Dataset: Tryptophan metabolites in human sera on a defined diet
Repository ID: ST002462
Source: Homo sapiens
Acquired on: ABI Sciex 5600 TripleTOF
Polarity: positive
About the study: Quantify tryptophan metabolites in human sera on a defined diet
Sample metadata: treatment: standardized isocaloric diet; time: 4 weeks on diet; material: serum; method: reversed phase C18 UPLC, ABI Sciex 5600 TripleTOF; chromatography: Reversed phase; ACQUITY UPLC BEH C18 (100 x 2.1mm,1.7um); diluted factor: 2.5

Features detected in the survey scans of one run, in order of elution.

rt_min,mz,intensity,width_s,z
7.86,218.135,1.3e2,18,-
7.86,181.950,1.2e2,37,-
7.86,255.261,8.2e1,18,-
7.86,197.102,6.6e1,28,-
7.90,139.125,1.3e3,9,-
7.90,121.113,2.8e2,9,-
7.90,479.346,2.7e2,14,-
7.90,235.122,1.8e2,21,-
7.90,258.918,1.5e2,9,-
7.90,131.964,7.7e1,16,-
7.90,148.949,7.3e1,21,-
7.94,332.285,1.1e3,9,-
7.94,195.934,6.6e2,46,-
7.94,157.983,3.2e2,14,-
7.94,221.141,2.6e2,21,-
7.94,413.320,2.5e2,11,-
7.94,355.152,2.4e2,11,-
7.94,327.117,2.4e2,16,-
7.94,175.996,2.2e2,14,-
7.94,236.194,2.2e2,18,-
7.94,169.141,2.0e2,16,-
7.94,110.070,2.0e2,18,-
7.94,121.077,1.9e2,9,-
7.94,207.123,1.8e2,9,-
7.94,234.119,1.7e2,9,-
7.94,351.351,1.7e2,14,-
7.94,393.347,1.6e2,11,-
7.94,182.101,1.6e2,18,-
7.94,138.993,1.6e2,11,-
7.94,305.195,1.6e2,23,-
7.94,102.022,1.5e2,18,-
7.94,172.011,1.4e2,57,-
7.94,184.153,1.3e2,23,-
7.94,125.979,1.1e2,11,-
7.94,120.092,1.1e2,14,-
7.94,163.129,1.1e2,23,-
7.94,127.970,1.0e2,18,-
7.94,196.909,8.2e1,14,-
7.94,158.172,7.5e1,23,-
7.98,192.123,3.9e2,7,-
7.98,53.016,3.4e2,18,-
7.98,229.169,3.1e2,21,-
7.98,61.011,1.2e2,60,-
7.98,237.176,1.2e2,25,-
7.98,188.083,1.1e2,28,-
7.98,303.922,1.1e2,41,-
7.98,129.983,1.1e2,37,-
7.98,128.084,1.1e2,25,-
8.01,352.357,6.9e2,18,-
8.01,136.075,5.9e2,21,-
8.01,205.110,4.4e2,18,-
8.01,400.341,4.1e2,11,-
8.01,199.118,4.1e2,14,-
8.01,391.335,4.0e2,41,1
8.01,236.966,3.6e2,64,-
8.01,91.060,3.2e2,14,-
8.01,279.192,2.8e2,18,-
8.01,225.282,2.6e2,16,-
8.01,243.912,2.5e2,14,-
8.01,313.185,2.4e2,18,-
8.01,223.122,1.5e2,25,-
8.01,253.208,1.5e2,30,-
8.01,197.937,1.4e2,34,-
8.01,91.512,1.3e2,41,-
8.01,153.071,8.5e1,16,-
8.05,115.974,7.5e2,44,-
8.05,383.313,6.1e2,14,-
8.05,123.068,2.5e2,23,-
8.05,371.149,1.7e2,25,-
8.05,127.052,1.5e2,44,-
8.05,225.986,9.6e1,74,-
8.05,144.997,8.2e1,30,-
8.05,358.247,7.8e1,23,-
8.05,212.905,7.6e1,23,-
8.09,405.299,1.3e3,16,1
8.09,89.947,1.2e3,21,-
8.09,126.974,1.2e3,9,-
8.09,124.976,1.1e3,46,-
8.09,109.111,1.0e3,9,-
8.09,98.969,9.8e2,44,-
8.09,220.138,9.3e2,9,-
8.09,113.973,9.1e2,18,-
8.09,145.945,8.4e2,32,-
8.09,161.029,7.9e2,9,-
8.09,155.122,7.8e2,9,-
8.09,295.189,7.7e2,11,-
8.09,186.977,7.0e2,21,-
8.09,97.974,6.4e2,7,-
8.09,190.953,6.2e2,18,1
8.09,118.097,5.3e2,18,-
8.09,149.038,4.9e2,41,-
8.09,100.965,4.7e2,44,-
8.09,84.966,4.3e2,39,-
8.09,371.363,4.3e2,18,-
8.09,140.002,4.2e2,11,-
8.09,122.977,4.2e2,11,-
8.09,110.018,3.7e2,9,-
8.09,107.960,3.7e2,9,-
8.09,145.970,3.5e2,14,-
8.09,169.105,3.5e2,11,-
